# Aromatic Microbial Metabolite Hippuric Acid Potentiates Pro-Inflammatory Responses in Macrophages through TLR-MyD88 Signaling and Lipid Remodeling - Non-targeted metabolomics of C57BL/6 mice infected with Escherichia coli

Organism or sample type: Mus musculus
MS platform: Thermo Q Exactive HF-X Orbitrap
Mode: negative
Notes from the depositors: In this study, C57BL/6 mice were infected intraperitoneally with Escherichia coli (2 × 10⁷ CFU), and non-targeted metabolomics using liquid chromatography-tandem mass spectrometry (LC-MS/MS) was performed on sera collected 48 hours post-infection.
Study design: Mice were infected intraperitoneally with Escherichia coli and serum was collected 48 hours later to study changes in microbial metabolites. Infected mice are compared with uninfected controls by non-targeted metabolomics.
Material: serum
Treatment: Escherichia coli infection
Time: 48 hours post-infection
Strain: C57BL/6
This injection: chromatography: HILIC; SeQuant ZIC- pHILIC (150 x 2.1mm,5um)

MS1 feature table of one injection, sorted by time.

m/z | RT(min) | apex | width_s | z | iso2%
449.0251 | 11.10 | 3.1e5 | 7 | - | -
250.8826 | 11.10 | 2.1e5 | 12 | - | -
214.9369 | 11.11 | 4.0e6 | 22 | 1 | 12
84.0091 | 11.11 | 4.0e6 | 12 | - | -
138.9707 | 11.11 | 3.2e6 | 9 | - | -
372.8905 | 11.11 | 1.1e6 | 12 | 1 | -
249.8850 | 11.11 | 5.5e5 | 49 | - | -
878.8152 | 11.11 | 3.3e5 | 11 | - | -
98.9559 | 11.13 | 2.7e6 | 4 | - | -
248.8871 | 11.13 | 7.1e5 | 10 | - | -
94.9904 | 11.15 | 2.7e6 | 24 | - | -
314.8806 | 11.15 | 3.7e5 | 16 | - | -
156.9426 | 11.15 | 3.3e5 | 21 | - | -
176.9264 | 11.15 | 2.1e5 | 8 | - | -
157.1234 | 11.17 | 1.7e6 | 33 | - | -
97.9594 | 11.17 | 8.3e5 | 4 | - | -
174.9490 | 11.17 | 3.4e5 | 26 | - | -
174.9649 | 11.17 | 2.8e5 | 8 | - | -
151.0401 | 11.17 | 2.1e5 | 306 | - | -
78.9591 | 11.19 | 4.3e6 | 18 | - | -
264.9427 | 11.19 | 2.2e6 | 8 | - | -
174.9522 | 11.19 | 1.3e6 | 17 | - | -
174.9620 | 11.19 | 1.2e6 | 6 | - | -
166.9751 | 11.19 | 8.5e5 | 9 | - | -
194.9336 | 11.19 | 7.3e5 | 4 | - | -
174.9636 | 11.19 | 3.8e5 | 22 | - | -
272.9155 | 11.19 | 2.1e5 | 13 | - | -
111.0087 | 11.21 | 3.1e6 | 7 | - | -
96.9693 | 11.21 | 2.0e6 | 6 | - | -
176.9169 | 11.21 | 2.0e6 | 12 | - | -
97.9594 | 11.21 | 1.7e6 | 8 | - | -
195.9269 | 11.21 | 1.6e6 | 13 | - | -
96.9520 | 11.21 | 7.6e5 | 4 | - | -
79.9574 | 11.21 | 5.9e5 | 6 | - | -
196.8854 | 11.21 | 5.2e5 | 18 | - | -
294.8938 | 11.21 | 5.2e5 | 10 | - | -
96.9568 | 11.21 | 4.9e5 | 8 | - | -
370.8917 | 11.21 | 3.7e5 | 11 | - | -
470.8701 | 11.21 | 3.4e5 | 16 | - | -
96.9644 | 11.21 | 3.1e5 | 10 | - | -
403.8325 | 11.21 | 3.0e5 | 7 | - | -
96.9770 | 11.21 | 3.0e5 | 13 | - | -
273.9238 | 11.21 | 3.0e5 | 8 | - | -
470.8580 | 11.21 | 2.8e5 | 15 | - | -
96.9502 | 11.21 | 2.6e5 | 9 | - | -
68.2319 | 11.21 | 2.5e5 | 18 | - | -
254.9138 | 11.21 | 2.3e5 | 15 | - | -
96.9618 | 11.23 | 2.0e6 | 10 | - | -
96.9575 | 11.23 | 7.5e5 | 6 | - | -
96.9627 | 11.23 | 7.3e5 | 10 | - | -
96.9652 | 11.23 | 6.7e5 | 4 | - | -
216.9095 | 11.23 | 4.9e5 | 9 | - | -
118.9420 | 11.23 | 4.0e5 | 9 | - | -
96.9558 | 11.23 | 3.3e5 | 9 | - | -
624.8533 | 11.25 | 5.2e5 | 11 | - | -
174.9378 | 11.25 | 4.9e5 | 8 | - | -
234.9396 | 11.25 | 4.8e5 | 11 | - | -
90.9336 | 11.25 | 4.1e5 | 17 | - | -
294.9062 | 11.25 | 3.7e5 | 13 | - | -
106.9284 | 11.25 | 3.4e5 | 11 | - | -
392.8613 | 11.25 | 3.2e5 | 9 | - | -
191.0125 | 11.25 | 2.9e5 | 10 | - | -
328.8442 | 11.25 | 2.8e5 | 6 | - | -
198.9192 | 11.25 | 2.1e5 | 12 | - | -
448.8887 | 11.26 | 2.1e6 | 15 | - | -
194.9225 | 11.26 | 9.3e5 | 12 | - | -
344.9071 | 11.26 | 5.6e5 | 8 | - | -
95.0063 | 11.26 | 5.6e5 | 3 | - | -
230.9999 | 11.26 | 3.3e5 | 11 | - | -
426.8113 | 11.26 | 2.8e5 | 6 | - | -
174.9700 | 11.26 | 2.8e5 | 16 | - | -
160.9391 | 11.26 | 2.6e5 | 10 | - | -
800.8180 | 11.26 | 2.3e5 | 12 | - | -
158.9254 | 11.26 | 2.2e5 | 29 | - | -
87.0088 | 11.28 | 9.0e5 | 18 | - | -
212.9893 | 11.28 | 5.3e5 | 10 | - | -
131.9713 | 11.28 | 4.8e5 | 10 | - | -
424.8993 | 11.28 | 3.0e5 | 9 | - | -
89.9257 | 11.28 | 2.9e5 | 10 | - | -
202.9498 | 11.28 | 2.8e5 | 9 | - | -
217.0163 | 11.28 | 2.5e5 | 9 | - | -
93.0346 | 11.30 | 3.1e6 | 13 | - | -
246.9396 | 11.30 | 1.6e6 | 11 | - | -
115.0764 | 11.30 | 1.2e6 | 51 | - | -
422.9039 | 11.30 | 6.7e5 | 11 | - | -
248.9350 | 11.30 | 6.1e5 | 10 | - | -
147.0299 | 11.30 | 5.0e5 | 15 | - | -
157.9494 | 11.30 | 4.4e5 | 107 | - | -
294.9937 | 11.30 | 3.5e5 | 10 | - | -
247.9374 | 11.30 | 2.5e5 | 10 | - | -
394.8376 | 11.30 | 2.4e5 | 48 | - | -
143.1077 | 11.32 | 1.9e6 | 20 | - | -
220.1470 | 11.32 | 5.6e5 | 488 | - | -
132.9691 | 11.32 | 2.2e5 | 11 | - | -
406.8407 | 11.34 | 5.5e5 | 18 | - | -
93.0346 | 11.36 | 3.1e6 | 16 | - | -
138.0197 | 11.36 | 2.2e6 | 22 | - | -
190.9984 | 11.36 | 3.0e5 | 12 | - | -
84.0091 | 11.38 | 4.3e6 | 7 | - | -
96.9694 | 11.39 | 2.3e6 | 11 | - | -
91.0221 | 11.39 | 1.6e6 | 21 | - | -
174.9603 | 11.39 | 1.1e6 | 25 | - | -
191.0240 | 11.39 | 8.3e5 | 16 | - | -
366.9840 | 11.39 | 5.3e5 | 36 | - | -
205.1599 | 11.39 | 2.4e5 | 83 | - | -
219.1756 | 11.41 | 4.0e6 | 51 | - | -
154.9657 | 11.43 | 1.0e6 | 20 | - | -
84.0091 | 11.45 | 4.3e6 | 10 | - | -
214.9369 | 11.45 | 3.2e6 | 10 | - | -
94.9905 | 11.45 | 1.7e6 | 6 | - | -
407.8386 | 11.45 | 2.5e5 | 28 | - | -
91.0222 | 11.47 | 1.5e6 | 10 | - | -
175.0245 | 11.47 | 3.7e5 | 9 | - | -
205.0354 | 11.49 | 1.4e6 | 4 | 1 | -
94.9903 | 11.51 | 1.8e6 | 17 | - | -
790.8331 | 11.51 | 2.8e5 | 28 | - | -
111.0088 | 11.53 | 2.9e6 | 3 | - | -
702.8506 | 11.53 | 7.2e5 | 71 | - | -
156.9423 | 11.53 | 3.1e5 | 9 | - | -
528.8897 | 11.54 | 2.4e5 | 81 | - | -
174.9651 | 11.56 | 2.2e5 | 13 | - | -
157.1234 | 11.58 | 1.8e6 | 10 | - | -
143.1078 | 11.58 | 1.5e6 | 6 | - | -
121.0295 | 11.58 | 1.3e6 | 78 | - | -
612.7593 | 11.58 | 2.7e5 | 18 | - | -
192.0233 | 11.60 | 3.4e6 | 14 | - | -
87.7312 | 11.60 | 2.9e5 | 129 | - | -
305.8757 | 11.60 | 2.5e5 | 10 | 1 | 52
156.9426 | 11.62 | 3.1e5 | 25 | - | -
94.9906 | 11.64 | 1.4e6 | 10 | - | -
350.9332 | 11.64 | 2.3e5 | 12 | - | -
78.9591 | 11.66 | 3.0e6 | 6 | - | -
138.0197 | 11.66 | 2.4e6 | 14 | 1 | -
173.0094 | 11.66 | 9.0e5 | 5 | - | -
534.8713 | 11.66 | 3.7e5 | 79 | - | -
156.9498 | 11.66 | 3.4e5 | 12 | - | -
527.8890 | 11.66 | 2.7e5 | 82 | - | -
902.7599 | 11.66 | 2.3e5 | 52 | - | -
93.0346 | 11.68 | 3.3e6 | 24 | - | -
550.8315 | 11.68 | 8.4e5 | 123 | - | -
352.9252 | 11.68 | 7.3e5 | 128 | - | -
78.9590 | 11.69 | 2.6e6 | 5 | - | -
143.1078 | 11.69 | 1.5e6 | 11 | - | -
200.9532 | 11.69 | 5.4e5 | 158 | - | -
724.8183 | 11.69 | 2.4e5 | 71 | - | -
400.4624 | 11.69 | 2.4e5 | 11 | - | -
89.0245 | 11.71 | 1.1e6 | 52 | - | -
147.0299 | 11.71 | 3.0e5 | 23 | - | -
96.9774 | 11.71 | 2.8e5 | 235 | - | -
343.8214 | 11.71 | 2.2e5 | 25 | - | -
173.0094 | 11.73 | 1.5e6 | 5 | 1 | -
116.9285 | 11.73 | 1.1e6 | 17 | - | -
231.9924 | 11.73 | 4.4e5 | 15 | - | -
601.1980 | 11.73 | 2.9e5 | 9 | 2 | -
813.7954 | 11.73 | 2.1e5 | 20 | - | -
214.9369 | 11.75 | 2.4e6 | 8 | - | -
386.0339 | 11.75 | 1.7e6 | 10 | 1 | 10
358.9069 | 11.75 | 8.4e5 | 154 | - | -
326.8458 | 11.75 | 4.6e5 | 23 | 2 | -
154.9988 | 11.75 | 2.3e5 | 11 | - | -
357.9104 | 11.77 | 2.1e5 | 130 | - | -
344.3198 | 11.79 | 7.8e5 | 28 | 2 | -
272.9245 | 11.81 | 2.8e6 | 21 | - | -
726.7961 | 11.81 | 2.1e6 | 79 | - | -
138.0197 | 11.83 | 2.2e6 | 10 | - | -
246.9920 | 11.83 | 4.3e5 | 11 | - | -
156.9428 | 11.83 | 3.1e5 | 30 | - | -
191.0158 | 11.83 | 2.8e5 | 8 | - | -
156.9500 | 11.84 | 2.8e5 | 16 | - | -
214.9369 | 11.88 | 2.2e6 | 38 | - | -
94.9904 | 11.90 | 1.4e6 | 28 | - | -
160.8928 | 11.92 | 3.3e5 | 17 | - | -
78.9585 | 11.92 | 2.2e5 | 17 | - | -
96.9697 | 11.94 | 2.0e6 | 7 | - | -
162.8936 | 11.94 | 5.7e5 | 14 | - | -
91.0222 | 11.96 | 1.4e6 | 9 | - | -
129.0193 | 11.96 | 9.9e5 | 6 | - | -
159.8939 | 11.96 | 3.9e5 | 15 | - | -
156.8950 | 11.96 | 2.9e5 | 14 | - | -
478.8011 | 11.96 | 2.7e5 | 12 | - | -
157.1234 | 11.98 | 1.6e6 | 19 | - | -
196.9387 | 11.98 | 1.2e6 | 45 | - | -
164.8955 | 11.98 | 2.7e5 | 12 | - | -
96.9697 | 12.00 | 2.1e6 | 17 | - | -
143.1078 | 12.00 | 1.5e6 | 6 | - | -
85.0295 | 12.01 | 3.7e5 | 19 | - | -
138.0197 | 12.05 | 2.2e6 | 11 | - | -
724.8331 | 12.05 | 2.4e5 | 124 | - | -
350.9335 | 12.05 | 2.2e5 | 52 | - | -
219.1756 | 12.07 | 3.6e6 | 17 | - | -
143.1078 | 12.07 | 1.5e6 | 14 | - | -
87.7321 | 12.07 | 2.1e5 | 131 | - | -
93.0346 | 12.09 | 3.0e6 | 14 | - | -
78.9591 | 12.09 | 2.4e6 | 14 | - | -
196.9388 | 12.09 | 1.4e6 | 8 | - | -
351.9244 | 12.09 | 7.3e5 | 128 | - | -
84.0091 | 12.11 | 4.5e6 | 35 | - | -
329.0123 | 12.13 | 2.4e5 | 10 | - | -
194.9059 | 12.16 | 1.1e6 | 21 | - | -
138.0197 | 12.18 | 2.1e6 | 5 | - | -
115.0764 | 12.20 | 1.1e6 | 26 | - | -
156.9427 | 12.20 | 2.6e5 | 25 | - | -
219.1756 | 12.22 | 3.8e6 | 16 | - | -
116.9286 | 12.22 | 2.1e6 | 10 | - | -
194.9059 | 12.22 | 1.3e6 | 5 | - | -
121.0295 | 12.24 | 1.3e6 | 14 | - | -
276.8862 | 12.28 | 2.9e5 | 81 | - | -
156.9500 | 12.28 | 2.3e5 | 12 | - | -
96.9697 | 12.30 | 1.7e6 | 8 | - | -
176.9608 | 12.30 | 1.3e6 | 6 | - | -
374.8667 | 12.30 | 8.2e5 | 128 | - | -
234.9237 | 12.31 | 1.6e6 | 76 | - | -
174.9386 | 12.31 | 2.4e5 | 33 | - | -
156.9427 | 12.35 | 2.8e5 | 26 | - | -
350.9105 | 12.35 | 2.2e5 | 16 | - | -
327.8399 | 12.37 | 3.8e5 | 38 | - | -
174.9750 | 12.37 | 2.7e5 | 11 | - | -
84.0091 | 12.39 | 4.3e6 | 21 | - | -
116.9285 | 12.39 | 1.7e6 | 7 | - | -
272.9925 | 12.39 | 2.5e5 | 14 | - | -
176.9608 | 12.41 | 1.3e6 | 8 | - | -
138.0197 | 12.43 | 2.2e6 | 12 | - | -
78.9591 | 12.43 | 2.1e6 | 11 | - | -
91.0221 | 12.43 | 1.5e6 | 18 | 1 | -
96.9697 | 12.45 | 1.8e6 | 41 | - | -
86.9747 | 12.47 | 3.2e6 | 14 | - | -
78.9589 | 12.48 | 1.8e6 | 5 | - | -
196.9387 | 12.48 | 1.5e6 | 26 | - | -
121.0295 | 12.48 | 1.3e6 | 21 | - | -
256.8717 | 12.48 | 7.2e5 | 86 | - | -
178.8844 | 12.48 | 2.8e5 | 88 | - | -
116.9285 | 12.50 | 2.1e6 | 15 | - | -
194.9059 | 12.50 | 1.4e6 | 19 | - | -
272.8878 | 12.50 | 7.6e5 | 85 | - | -
275.8822 | 12.52 | 1.6e6 | 85 | - | -
276.8805 | 12.56 | 4.0e5 | 87 | - | -
115.0764 | 12.58 | 1.1e6 | 16 | - | -
196.8950 | 12.58 | 5.3e5 | 103 | - | -
80.9652 | 12.58 | 2.4e5 | 16 | - | -
174.9372 | 12.58 | 2.3e5 | 24 | - | -
91.0221 | 12.62 | 1.5e6 | 15 | - | -
78.9591 | 12.64 | 2.2e6 | 5 | - | -
89.0244 | 12.64 | 1.0e6 | 6 | 1 | -
174.9528 | 12.64 | 8.1e5 | 23 | - | -
174.9757 | 12.64 | 2.4e5 | 25 | - | -
214.9369 | 12.65 | 1.9e6 | 21 | - | -
196.9387 | 12.65 | 1.5e6 | 15 | - | -
166.0544 | 12.65 | 8.9e5 | 42 | - | -
156.9425 | 12.65 | 2.5e5 | 27 | - | -
84.0091 | 12.67 | 4.1e6 | 8 | - | -
219.1756 | 12.67 | 3.7e6 | 24 | - | -
138.0197 | 12.69 | 2.2e6 | 14 | - | -
176.9608 | 12.69 | 1.3e6 | 25 | - | -
76.9701 | 12.69 | 4.1e5 | 234 | - | -
89.0245 | 12.73 | 9.5e5 | 11 | - | -
194.9059 | 12.77 | 1.5e6 | 6 | - | -
157.1234 | 12.79 | 1.5e6 | 23 | - | -
131.0826 | 12.79 | 4.9e5 | 11 | - | -
93.0346 | 12.80 | 3.0e6 | 14 | - | -
78.9591 | 12.82 | 1.9e6 | 23 | - | -
241.0026 | 12.82 | 3.7e5 | 14 | - | -
89.0245 | 12.84 | 9.3e5 | 8 | - | -
87.0452 | 12.84 | 6.8e5 | 24 | - | -
91.0221 | 12.86 | 1.5e6 | 8 | - | -
101.0608 | 12.86 | 1.0e6 | 9 | - | -
219.1756 | 12.88 | 3.6e6 | 15 | - | -
196.9387 | 12.90 | 1.4e6 | 10 | - | -
138.0197 | 12.92 | 2.3e6 | 8 | - | -
116.9286 | 12.94 | 2.2e6 | 11 | - | -
176.9609 | 12.94 | 1.2e6 | 18 | - | -
84.0091 | 12.96 | 4.6e6 | 10 | - | -
112.9373 | 12.96 | 4.4e6 | 10 | - | -
288.9015 | 12.96 | 4.1e5 | 10 | - | -
114.9330 | 12.96 | 3.3e5 | 9 | - | -
80.9652 | 12.97 | 2.1e5 | 64 | - | -
138.0197 | 12.99 | 2.2e6 | 9 | - | -
121.0295 | 12.99 | 1.3e6 | 19 | - | -
174.9524 | 12.99 | 7.6e5 | 23 | - | -
93.0346 | 13.01 | 2.9e6 | 12 | - | -
234.9237 | 13.01 | 2.0e6 | 32 | - | -
101.0608 | 13.01 | 9.5e5 | 20 | - | -
342.3166 | 13.01 | 2.9e5 | 18 | - | -
572.8132 | 13.01 | 2.2e5 | 119 | - | -
214.9369 | 13.03 | 1.7e6 | 26 | - | -
196.9387 | 13.03 | 1.5e6 | 8 | - | -
154.0623 | 13.03 | 3.9e5 | 89 | - | -
582.8056 | 13.05 | 2.4e5 | 122 | - | -
84.0091 | 13.07 | 4.3e6 | 10 | - | -
116.9286 | 13.07 | 2.1e6 | 8 | - | -
174.9757 | 13.07 | 2.1e5 | 34 | - | -
194.9060 | 13.09 | 1.6e6 | 10 | - | -
96.9697 | 13.12 | 1.7e6 | 11 | - | -
87.0452 | 13.12 | 6.8e5 | 24 | - | -
219.1756 | 13.14 | 3.7e6 | 21 | - | -
143.1078 | 13.14 | 1.7e6 | 78 | - | -
115.0764 | 13.14 | 1.1e6 | 28 | - | -
138.0197 | 13.16 | 2.2e6 | 8 | - | -
254.9819 | 13.20 | 1.5e6 | 12 | 1 | 5
116.9286 | 13.22 | 2.1e6 | 6 | - | -
174.9525 | 13.22 | 7.7e5 | 20 | - | -
227.9927 | 13.26 | 3.7e5 | 85 | - | -
138.0197 | 13.28 | 2.2e6 | 11 | - | -
78.9591 | 13.28 | 1.7e6 | 14 | - | -
176.9608 | 13.28 | 1.1e6 | 7 | - | -
334.8491 | 13.28 | 4.5e5 | 79 | - | -
352.8596 | 13.28 | 3.5e5 | 76 | - | -
93.0346 | 13.29 | 3.0e6 | 12 | - | -
116.9286 | 13.29 | 2.2e6 | 12 | - | -
238.9870 | 13.29 | 3.2e5 | 9 | - | -
434.8336 | 13.29 | 2.2e5 | 11 | - | -
194.9059 | 13.31 | 1.6e6 | 6 | - | -
96.9601 | 13.31 | 4.8e5 | 51 | - | -
170.9971 | 13.31 | 3.8e5 | 147 | - | -
156.9426 | 13.31 | 2.2e5 | 27 | - | -
350.9098 | 13.31 | 2.2e5 | 24 | - | -
84.0091 | 13.35 | 4.4e6 | 10 | - | -
115.0764 | 13.35 | 1.1e6 | 7 | - | -
174.9380 | 13.35 | 2.6e5 | 19 | - | -
91.0221 | 13.37 | 1.7e6 | 42 | - | -
323.0983 | 13.37 | 4.3e5 | 12 | - | -
269.0808 | 13.37 | 3.0e5 | 14 | - | -
404.3753 | 13.39 | 4.3e5 | 12 | - | -
897.2405 | 13.39 | 3.0e5 | 12 | 2 | -
539.1689 | 13.41 | 1.7e6 | 11 | 3 | -
174.9634 | 13.43 | 3.3e5 | 11 | - | -
323.2989 | 13.43 | 3.2e5 | 10 | - | -
269.2480 | 13.43 | 2.6e5 | 11 | - | -
86.9747 | 13.45 | 2.4e6 | 7 | - | -
145.0983 | 13.45 | 1.6e6 | 5 | - | -
174.9522 | 13.45 | 8.1e5 | 17 | - | -
404.1247 | 13.45 | 5.8e5 | 12 | 2 | -
78.9589 | 13.46 | 1.5e6 | 6 | - | -
219.1756 | 13.48 | 3.5e6 | 6 | - | -
89.0245 | 13.50 | 8.2e5 | 14 | - | -
84.0091 | 13.52 | 4.6e6 | 11 | - | -
93.0346 | 13.54 | 3.0e6 | 18 | - | -
234.9237 | 13.54 | 2.4e6 | 38 | - | -
96.9697 | 13.54 | 1.4e6 | 16 | - | -
343.0445 | 13.54 | 2.5e5 | 15 | - | -
145.0983 | 13.56 | 3.0e6 | 8 | 1 | -
91.0221 | 13.56 | 1.4e6 | 12 | - | -
343.0319 | 13.56 | 3.2e5 | 15 | - | -
116.9285 | 13.60 | 2.0e6 | 10 | - | -
87.0452 | 13.65 | 6.4e5 | 18 | - | -
78.9591 | 13.67 | 1.6e6 | 32 | - | -
157.1234 | 13.67 | 1.5e6 | 17 | - | -
174.9751 | 13.69 | 2.1e5 | 26 | - | -
219.1756 | 13.71 | 3.5e6 | 18 | - | -
138.0197 | 13.71 | 2.1e6 | 24 | - | -
121.0295 | 13.71 | 1.2e6 | 46 | - | -
116.9286 | 13.75 | 2.2e6 | 8 | - | -
156.9481 | 13.75 | 5.2e5 | 3 | - | -
115.0764 | 13.77 | 1.0e6 | 15 | - | -
89.0245 | 13.77 | 8.3e5 | 12 | - | -
272.9244 | 13.80 | 7.3e5 | 17 | - | -
93.0346 | 13.82 | 3.0e6 | 7 | - | -
173.1046 | 13.82 | 1.8e6 | 5 | - | -
214.9369 | 13.82 | 1.7e6 | 52 | - | -
196.9388 | 13.82 | 1.5e6 | 12 | - | -
91.0221 | 13.82 | 1.5e6 | 14 | - | -
87.0452 | 13.82 | 7.3e5 | 10 | - | -
86.9747 | 13.86 | 2.4e6 | 26 | - | -
219.1756 | 13.90 | 3.5e6 | 28 | - | -
116.9286 | 13.90 | 2.5e6 | 9 | - | -
138.0197 | 13.90 | 2.0e6 | 9 | - | -
166.0544 | 13.90 | 9.6e5 | 74 | - | -
330.9117 | 13.90 | 2.7e5 | 138 | - | -
234.9237 | 13.92 | 2.4e6 | 28 | - | -
196.9388 | 13.94 | 1.4e6 | 14 | - | -
86.9747 | 13.95 | 2.2e6 | 5 | - | -
87.0452 | 13.95 | 6.5e5 | 18 | - | -
157.1234 | 13.97 | 1.6e6 | 16 | - | -
371.0506 | 13.97 | 2.6e5 | 17 | - | -
131.0826 | 13.99 | 2.3e6 | 15 | - | -
525.0332 | 13.99 | 7.5e5 | 16 | 1 | -
700.9983 | 13.99 | 5.5e5 | 18 | - | -
156.0780 | 13.99 | 2.4e5 | 12 | - | -
115.0764 | 14.01 | 1.0e6 | 10 | - | -
143.1078 | 14.03 | 1.5e6 | 19 | - | -
183.1127 | 14.03 | 1.4e6 | 12 | - | -
116.9286 | 14.07 | 2.2e6 | 8 | - | -
252.9343 | 14.07 | 9.1e5 | 234 | - | -
93.0346 | 14.11 | 3.0e6 | 48 | - | -
157.1234 | 14.12 | 1.5e6 | 7 | - | -
121.0295 | 14.12 | 1.4e6 | 25 | - | -
78.9591 | 14.14 | 1.4e6 | 5 | - | -
176.9608 | 14.14 | 1.0e6 | 16 | - | -
115.0764 | 14.14 | 1.0e6 | 8 | - | -
156.9440 | 14.16 | 5.0e5 | 7 | - | -
84.0092 | 14.24 | 3.9e6 | 9 | - | -
174.9526 | 14.24 | 7.3e5 | 31 | - | -
116.9285 | 14.26 | 2.5e6 | 11 | - | -
174.9754 | 14.26 | 2.1e5 | 18 | - | -
194.9060 | 14.27 | 2.2e6 | 40 | - | -
176.9608 | 14.27 | 9.8e5 | 25 | - | -
275.8822 | 14.29 | 1.6e6 | 84 | - | -
173.1046 | 14.29 | 1.1e6 | 7 | - | -
84.0091 | 14.31 | 4.7e6 | 19 | 1 | -
91.0221 | 14.31 | 1.5e6 | 7 | - | -
702.8505 | 14.31 | 2.8e5 | 88 | - | -
